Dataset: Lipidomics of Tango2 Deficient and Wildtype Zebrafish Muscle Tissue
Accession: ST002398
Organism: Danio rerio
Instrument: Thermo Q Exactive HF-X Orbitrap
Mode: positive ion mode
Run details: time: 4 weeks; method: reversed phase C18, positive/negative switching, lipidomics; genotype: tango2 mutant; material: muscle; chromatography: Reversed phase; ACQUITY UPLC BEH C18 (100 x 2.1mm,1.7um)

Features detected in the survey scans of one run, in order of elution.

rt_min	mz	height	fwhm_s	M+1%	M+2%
13.33	583.4725	5.7e7	15	43	-
13.33	1445.9492	2.0e7	16	80	-
13.33	972.7684	1.7e7	18	-	-
13.33	912.7401	1.7e7	9	65	-
13.33	984.8790	8.5e6	168	-	-
13.33	702.6230	5.6e6	133	-	-
13.33	817.6702	5.0e6	8	-	-
13.33	883.7647	4.9e6	14	75	-
13.33	846.7445	4.9e6	15	-	-
13.33	902.7783	4.0e6	12	-	-
13.35	822.7186	2.3e7	7	48	18
13.35	920.7361	1.9e7	16	67	-
13.35	660.6628	7.2e6	12	67	-
13.35	756.5528	4.5e6	12	-	-
13.35	1467.9324	3.9e6	15	-	-
13.35	762.5955	3.5e6	11	-	-
13.35	1278.3545	3.4e6	19	-	-
13.35	787.6043	3.4e6	12	-	-
13.35	1420.9373	3.2e6	12	-	-
13.38	885.6380	4.2e7	9	58	-
13.38	859.6219	2.9e7	8	48	-
13.38	926.7302	1.3e7	9	-	-
13.38	860.7116	9.2e6	11	-	-
13.38	829.6680	6.6e6	7	-	-
13.38	876.7617	4.2e6	18	-	-
13.38	231.1743	2.8e6	5	-	-
13.40	619.4725	5.3e7	11	45	-
13.40	591.4409	4.0e7	7	37	-
13.40	1495.9648	7.7e6	12	70	-
13.40	858.7538	7.6e6	9	-	-
13.40	1462.9764	7.0e6	18	100	-
13.40	703.6247	4.5e6	9	-	-
13.40	951.8028	3.7e6	5	85	-
13.42	937.6685	2.5e7	7	58	-
13.42	519.4414	1.8e7	11	38	-
13.42	899.6546	1.5e7	11	59	24
13.42	973.7701	1.2e7	15	-	-
13.42	1042.7872	1.2e7	8	103	28
13.42	934.7475	6.8e6	8	54	-
13.42	958.7766	5.6e6	15	-	-
13.42	925.7854	5.3e6	7	-	-
13.42	678.6755	4.2e6	11	-	-
13.42	333.2427	3.1e6	11	-	-
13.42	1468.9341	3.0e6	13	-	-
13.42	750.6607	2.8e6	5	-	-
13.44	883.6794	3.6e7	13	59	-
13.44	1016.7707	2.3e7	7	-	-
13.44	797.6655	2.0e7	16	65	23
13.44	949.7252	1.8e7	7	60	-
13.44	971.7112	1.3e7	8	68	-
13.44	515.4096	5.8e6	13	43	-
13.44	669.4874	5.2e6	5	-	-
13.44	481.4254	3.7e6	5	-	-
13.44	843.8541	3.6e6	8	-	-
13.44	1575.4296	2.8e6	12	-	-
13.47	887.6536	5.9e7	8	59	24
13.47	652.6609	2.8e7	5	45	-
13.47	776.6766	2.4e7	11	56	16
13.47	861.6387	2.3e7	12	57	17
13.47	922.7506	2.3e7	8	66	-
13.47	646.6507	1.9e7	12	52	-
13.47	634.6500	1.5e7	7	53	-
13.47	819.6476	1.3e7	17	59	-
13.47	536.4379	1.2e7	9	45	-
13.47	805.6703	7.6e6	11	72	-
13.47	507.4411	7.0e6	17	43	-
13.47	952.7410	6.7e6	5	-	-
13.47	717.6177	6.3e6	8	-	-
13.47	589.4832	5.4e6	11	-	-
13.47	936.8026	5.1e6	11	-	-
13.47	444.3753	3.9e6	12	-	-
13.47	386.3417	2.7e6	23	-	-
13.47	1513.9994	2.7e6	8	-	-
13.49	994.3313	5.1e7	5	88	96
13.49	928.7383	3.3e7	19	-	-
13.49	870.7360	2.6e7	17	-	-
13.49	831.6855	2.0e7	9	60	-
13.49	907.7495	1.9e7	13	-	-
13.49	856.7087	1.7e7	5	-	-
13.49	1128.3181	1.3e7	11	80	69
13.49	696.6867	5.8e6	8	-	-
13.49	950.8199	5.8e6	11	-	-
13.49	807.6487	5.2e6	19	-	-
13.49	614.4868	3.8e6	19	-	-
13.51	1018.7847	1.8e7	8	75	-
13.51	1471.9644	7.0e6	34	-	-
13.51	243.2110	5.9e6	5	-	-
13.51	521.4359	5.3e6	12	-	-
13.51	1746.3912	3.9e6	12	109	-
13.53	881.7320	3.6e7	16	88	45
13.53	914.6735	3.4e7	15	45	-
13.53	857.7039	2.6e7	4	61	-
13.53	890.7783	1.9e7	7	55	-
13.53	976.8307	5.8e6	12	-	-
13.53	785.6649	5.6e6	19	-	-
13.53	805.6353	5.1e6	16	-	-
13.53	765.6039	4.8e6	34	-	-
13.53	794.6387	3.1e6	12	-	-
13.53	1206.3361	3.0e6	19	-	-
13.53	725.5718	2.7e6	12	-	-
